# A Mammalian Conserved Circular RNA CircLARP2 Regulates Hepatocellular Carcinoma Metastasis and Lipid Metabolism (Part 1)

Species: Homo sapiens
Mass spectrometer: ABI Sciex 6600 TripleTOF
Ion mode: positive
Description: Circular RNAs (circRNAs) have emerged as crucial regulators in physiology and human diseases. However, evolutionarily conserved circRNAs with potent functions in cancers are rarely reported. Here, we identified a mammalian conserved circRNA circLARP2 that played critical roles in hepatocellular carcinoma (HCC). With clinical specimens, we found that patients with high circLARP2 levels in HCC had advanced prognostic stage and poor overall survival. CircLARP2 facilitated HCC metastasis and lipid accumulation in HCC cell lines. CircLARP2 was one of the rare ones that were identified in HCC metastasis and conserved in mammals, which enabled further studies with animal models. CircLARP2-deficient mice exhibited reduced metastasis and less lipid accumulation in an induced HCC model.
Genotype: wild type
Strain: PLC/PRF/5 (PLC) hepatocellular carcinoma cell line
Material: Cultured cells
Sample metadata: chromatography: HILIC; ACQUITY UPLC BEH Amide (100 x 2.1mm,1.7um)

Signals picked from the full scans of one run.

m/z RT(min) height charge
204.152 7.83 3.9e3 -
429.089 7.83 3.7e3 -
220.008 7.83 3.1e3 -
499.080 7.83 3.0e3 -
635.812 7.83 2.6e3 2
387.258 7.83 2.6e3 -
148.060 7.84 1.9e4 -
290.144 7.84 8.3e3 -
556.320 7.84 2.9e3 -
262.135 7.86 4.7e3 -
227.064 7.86 4.6e3 -
669.795 7.87 1.9e4 2
840.910 7.87 1.6e4 2
291.128 7.87 1.2e4 -
378.148 7.87 9.5e3 -
680.788 7.87 5.8e3 2
274.971 7.87 5.1e3 -
878.319 7.87 4.4e3 3
262.139 7.87 4.3e3 -
134.043 7.87 4.1e3 -
616.028 7.87 3.7e3 -
708.250 7.87 3.5e3 -
330.933 7.87 3.4e3 -
555.058 7.87 3.3e3 -
1053.981 7.87 3.1e3 -
1054.184 7.87 3.1e3 -
1053.774 7.87 3.1e3 -
374.153 7.87 2.6e3 -
720.006 7.87 2.4e3 -
594.035 7.87 2.3e3 -
730.233 7.88 1.2e4 1
205.081 7.88 9.9e3 -
506.094 7.88 6.6e3 1
752.016 7.88 6.4e3 3
231.060 7.88 5.7e3 -
405.159 7.88 5.0e3 -
906.739 7.88 4.8e3 2
541.040 7.88 4.1e3 -
600.282 7.88 3.8e3 -
606.934 7.88 3.2e3 -
753.128 7.88 2.9e3 -
560.944 7.88 2.9e3 3
906.479 7.88 2.6e3 2
415.215 7.88 2.4e3 -
286.663 7.88 2.3e3 -
331.035 7.90 3.9e3 -
355.070 7.90 3.6e3 -
878.153 7.90 2.8e3 3
752.986 7.90 2.3e3 -
745.335 7.90 2.3e3 -
324.056 7.91 2.1e4 -
112.050 7.91 6.5e3 -
555.814 7.91 5.2e3 2
273.036 7.91 4.4e3 -
364.130 7.91 3.8e3 -
417.162 7.91 3.5e3 -
812.386 7.91 3.2e3 1
869.208 7.91 2.3e3 -
718.961 7.91 2.3e3 -
320.105 7.92 1.3e4 1
462.179 7.92 7.9e3 -
696.982 7.92 7.4e3 1
361.045 7.92 3.1e3 -
360.137 7.92 3.0e3 -
417.157 7.92 2.9e3 -
259.112 7.92 2.7e3 -
647.594 7.92 2.5e3 -
566.772 7.92 2.4e3 -
274.013 7.92 2.3e3 -
304.023 7.92 2.2e3 -
391.144 7.94 8.1e3 1
364.062 7.94 7.8e3 -
809.005 7.94 4.9e3 -
111.055 7.94 3.1e3 -
593.798 7.94 2.4e3 2
247.093 7.95 1.7e4 1
426.988 7.95 1.7e4 -
304.160 7.95 1.3e4 1
350.116 7.95 4.5e3 -
800.384 7.95 3.7e3 1
346.040 7.95 3.5e3 -
152.056 7.95 3.1e3 -
444.028 7.95 2.8e3 -
328.684 7.95 2.5e3 -
448.971 7.95 2.4e3 -
442.958 7.95 2.4e3 -
235.634 7.96 6.3e3 2
733.843 7.96 5.5e3 -
553.782 7.96 5.3e3 2
200.067 7.96 4.0e3 -
470.258 7.96 3.7e3 1
1151.193 7.96 3.6e3 -
538.534 7.96 2.5e3 -
971.421 7.96 2.3e3 -
377.126 7.97 4.7e3 -
413.256 7.97 4.5e3 2
1151.522 7.97 3.5e3 -
282.115 7.97 3.0e3 -
589.297 7.97 2.7e3 -
1151.854 7.97 2.6e3 -
419.186 7.97 2.3e3 -
426.087 7.99 1.1e4 -
391.053 7.99 6.3e3 -
636.085 7.99 6.0e3 2
1007.377 7.99 4.9e3 -
863.620 7.99 4.7e3 -
863.900 7.99 4.1e3 -
1007.541 7.99 3.9e3 -
303.045 7.99 3.8e3 -
942.386 7.99 2.7e3 2
676.043 7.99 2.6e3 -
868.920 7.99 2.6e3 -
70.065 7.99 2.5e3 -
863.326 7.99 2.5e3 -
442.964 7.99 2.3e3 -
276.153 8.00 1.1e4 -
654.057 8.00 1.0e4 -
863.759 8.00 4.1e3 -
146.026 8.00 4.1e3 -
768.416 8.00 3.1e3 -
336.045 8.01 9.1e3 -
261.037 8.01 7.9e3 -
225.015 8.01 6.2e3 -
664.113 8.01 5.3e3 -
250.092 8.01 5.0e3 -
134.026 8.01 4.5e3 -
116.070 8.01 3.4e3 -
391.181 8.01 3.0e3 -
334.034 8.01 2.7e3 -
124.039 8.01 2.3e3 -
249.053 8.03 1.5e4 -
370.072 8.03 1.3e4 -
442.745 8.03 1.1e4 2
196.072 8.03 8.2e3 -
859.728 8.03 6.8e3 3
127.038 8.03 6.4e3 -
635.590 8.03 4.3e3 -
307.031 8.03 4.2e3 -
291.154 8.03 3.7e3 -
760.675 8.03 3.1e3 -
307.059 8.03 2.9e3 -
205.086 8.03 2.8e3 -
189.134 8.03 2.5e3 -
772.402 8.03 2.3e3 -
229.153 8.03 2.2e3 -
598.064 8.04 1.1e4 -
603.021 8.04 1.0e4 1
186.052 8.04 7.8e3 -
581.037 8.04 7.6e3 -
339.107 8.04 6.6e3 -
869.064 8.04 4.3e3 -
264.107 8.04 4.1e3 -
332.073 8.04 3.3e3 -
619.347 8.04 3.0e3 -
869.201 8.04 2.9e3 -
304.065 8.05 1.5e4 -
180.087 8.05 9.3e3 -
286.055 8.05 8.0e3 -
988.385 8.05 6.5e3 1
494.695 8.05 2.3e3 -
344.057 8.07 1.4e4 -
962.451 8.07 5.8e3 -
437.148 8.07 4.8e3 -
282.119 8.07 3.3e3 -
425.104 8.07 3.0e3 -
760.810 8.07 2.6e3 -
695.378 8.07 2.5e3 -
652.339 8.07 2.3e3 -
241.030 8.08 1.7e4 1
421.109 8.08 6.1e3 1
472.573 8.08 6.1e3 -
944.142 8.08 3.6e3 -
644.323 8.08 2.5e3 -
645.321 8.08 2.4e3 -
426.002 8.08 2.3e3 -
335.061 8.09 1.6e4 -
250.037 8.09 7.7e3 -
760.556 8.09 3.4e3 -
676.050 8.09 3.1e3 -
293.098 8.09 3.0e3 -
702.342 8.09 3.0e3 -
260.196 8.11 7.1e3 -
601.331 8.11 3.7e3 -
409.108 8.11 3.3e3 -
333.057 8.11 3.0e3 -
676.277 8.11 2.9e3 -
158.092 8.11 2.5e3 -
338.075 8.12 1.9e4 -
147.113 8.12 9.4e3 -
192.031 8.12 4.7e3 -
179.127 8.12 4.2e3 -
760.426 8.12 4.0e3 2
325.041 8.12 3.8e3 -
535.758 8.12 3.7e3 -
351.235 8.12 3.6e3 -
306.215 8.12 3.0e3 -
798.391 8.12 2.5e3 1
406.144 8.13 8.7e3 -
501.999 8.13 7.7e3 1
444.065 8.13 5.8e3 -
400.143 8.13 5.7e3 1
185.631 8.13 4.6e3 -
234.127 8.13 4.6e3 -
444.026 8.13 4.5e3 -
887.120 8.13 4.5e3 1
968.488 8.13 3.7e3 3
298.095 8.13 3.5e3 -
241.894 8.13 3.1e3 -
631.074 8.13 2.6e3 -
233.635 8.13 2.4e3 -
240.169 8.14 6.5e3 -
969.493 8.14 2.4e3 -
869.343 8.14 2.3e3 -
352.220 8.14 2.3e3 -
744.075 8.15 1.7e4 1
170.092 8.15 7.4e3 -
604.020 8.15 3.9e3 -
385.713 8.15 3.8e3 2
622.029 8.15 3.0e3 -
491.756 8.16 6.3e3 -
185.126 8.18 1.5e4 -
307.086 8.19 1.9e4 2
156.078 8.19 1.5e4 -
483.989 8.19 4.1e3 -
635.147 8.19 3.8e3 -
203.152 8.20 1.6e4 -
531.136 8.20 3.2e3 -
353.121 8.21 1.6e4 -
556.130 8.21 1.1e4 1
371.253 8.21 8.3e3 -
243.073 8.22 8.4e3 -
379.139 8.22 2.4e3 -
205.154 8.23 1.5e4 -
339.109 8.23 5.6e3 -
934.361 8.23 4.2e3 -
319.995 8.23 3.1e3 -
222.030 8.24 7.8e3 -
509.074 8.24 3.8e3 -
146.978 8.25 6.0e3 -
298.102 8.25 3.8e3 -
426.137 8.25 2.4e3 -
485.299 8.25 7.6e3 -
184.509 8.25 3.2e3 -
184.800 8.25 2.3e3 -
440.283 8.26 3.4e3 -
183.539 8.26 3.4e3 -
170.054 8.26 2.4e3 -
166.062 8.28 2.0e4 -
130.086 8.28 1.4e4 -
742.190 8.28 2.4e3 -
80.972 8.29 9.4e3 -
733.263 8.29 9.1e3 1
466.295 8.29 3.7e3 -
573.193 8.29 2.6e3 -
592.312 8.30 6.5e3 -
87.100 8.30 6.1e3 -
1036.501 8.30 2.5e3 3
382.026 8.31 2.3e3 -
948.218 8.32 1.4e4 -
284.049 8.32 9.2e3 -
288.174 8.32 3.7e3 -
948.961 8.32 3.5e3 -
465.109 8.32 2.9e3 -
948.706 8.33 1.2e4 -
146.981 8.33 1.0e4 -
222.026 8.33 9.6e3 -
228.079 8.33 3.3e3 -
184.735 8.33 3.3e3 -
572.180 8.34 9.5e3 1
948.465 8.34 8.0e3 -
246.182 8.34 6.2e3 -
1032.354 8.34 2.8e3 -
366.000 8.35 1.5e4 1
243.075 8.35 4.0e3 -
485.275 8.35 3.4e3 -
916.330 8.35 2.9e3 -
250.089 8.35 2.9e3 -
393.132 8.35 2.6e3 -
1054.335 8.35 2.4e3 -
337.894 8.35 2.3e3 -
130.087 8.36 9.7e3 -
71.073 8.36 3.0e3 -
60.080 8.36 2.8e3 -
187.081 8.37 4.4e3 -
988.312 8.38 4.9e3 -
84.080 8.39 9.7e3 -
205.152 8.39 9.4e3 -
592.157 8.40 5.2e3 -
487.098 8.40 3.9e3 -
993.500 8.41 3.6e3 -
263.056 8.41 3.3e3 -
116.070 8.41 2.4e3 -
282.038 8.41 2.3e3 -
146.983 8.42 8.4e3 -
427.752 8.42 5.6e3 2
370.071 8.42 2.5e3 -
405.088 8.42 2.4e3 -
232.167 8.42 8.1e3 -
206.151 8.43 5.8e3 -
425.043 8.43 3.0e3 -
207.058 8.43 4.8e3 -
304.030 8.43 4.6e3 -
298.097 8.43 3.2e3 -
429.109 8.43 2.6e3 -
793.424 8.44 9.1e3 2
243.072 8.44 3.5e3 -
319.995 8.44 2.7e3 -
529.282 8.45 2.6e3 3
1194.424 8.45 2.4e3 -
203.146 8.46 1.3e4 -
428.030 8.46 6.5e3 -
326.007 8.46 3.0e3 -
260.195 8.46 2.5e3 -
1194.401 8.46 2.3e3 -
582.206 8.47 5.2e3 -
205.085 8.47 4.0e3 -
184.751 8.47 2.5e3 -
243.023 8.47 2.5e3 -
664.112 8.48 2.8e3 -
223.074 8.49 1.0e4 -
428.036 8.49 5.1e3 -
337.899 8.49 3.2e3 -
365.998 8.49 6.9e3 -
509.071 8.49 3.4e3 -
130.085 8.50 1.4e4 -
370.250 8.50 3.5e3 -
147.112 8.50 1.2e4 -
352.117 8.50 2.5e3 -
282.039 8.51 2.6e3 -
189.159 8.52 1.3e4 -
582.204 8.52 4.3e3 -
175.143 8.52 2.4e3 -
353.119 8.53 4.0e3 -
484.277 8.53 3.3e3 -
206.156 8.54 3.2e3 -
666.663 8.54 2.7e3 -
687.238 8.54 2.4e3 -
203.147 8.55 1.2e4 1
774.138 8.55 5.4e3 -
207.057 8.55 3.0e3 -
370.143 8.55 2.7e3 -
264.044 8.55 4.3e3 -
487.098 8.55 2.6e3 -
157.076 8.55 2.3e3 -
413.568 8.56 5.1e3 3
326.010 8.56 2.4e3 -
298.185 8.57 5.0e3 -
348.072 8.57 4.5e3 -
203.151 8.57 1.2e4 -
619.839 8.57 2.9e3 -
249.057 8.57 2.9e3 -
123.053 8.57 2.8e3 -
405.005 8.58 2.9e3 -
329.143 8.58 2.7e3 -
768.275 8.58 3.7e3 2
572.190 8.58 2.5e3 -
819.340 8.59 9.3e3 -
1023.437 8.59 8.1e3 2
744.497 8.59 6.8e3 -
222.029 8.59 4.5e3 -
1169.497 8.59 3.8e3 -
427.747 8.59 3.5e3 -
744.861 8.59 2.8e3 -
251.094 8.59 2.7e3 -
204.085 8.59 2.6e3 -
744.683 8.60 8.1e3 -
296.114 8.60 7.8e3 -
1023.807 8.60 6.3e3 -
819.243 8.60 4.4e3 -
428.030 8.60 3.7e3 -
1023.547 8.60 3.4e3 -
1169.912 8.60 3.0e3 -
818.846 8.60 2.9e3 -
171.148 8.60 2.4e3 -
232.168 8.60 1.1e4 -
263.055 8.60 6.4e3 -
819.148 8.60 6.3e3 -
744.772 8.60 5.4e3 -
1169.629 8.60 5.4e3 -
910.054 8.60 3.6e3 -
909.829 8.60 3.3e3 -
1169.767 8.60 3.3e3 -
1172.619 8.60 3.2e3 -
818.951 8.61 8.8e3 -
166.063 8.61 7.3e3 -
124.086 8.61 6.2e3 -
819.045 8.61 6.2e3 -
1169.346 8.61 3.3e3 -
389.116 8.62 1.0e4 -
359.188 8.62 7.0e3 -
206.153 8.62 6.4e3 -
366.005 8.62 4.4e3 -
287.175 8.62 4.2e3 -
264.049 8.62 3.9e3 -
258.109 8.63 4.9e3 -
157.061 8.63 3.2e3 -
263.049 8.64 7.4e3 -
189.161 8.64 6.4e3 -
249.051 8.64 3.1e3 -
714.981 8.66 1.9e4 -
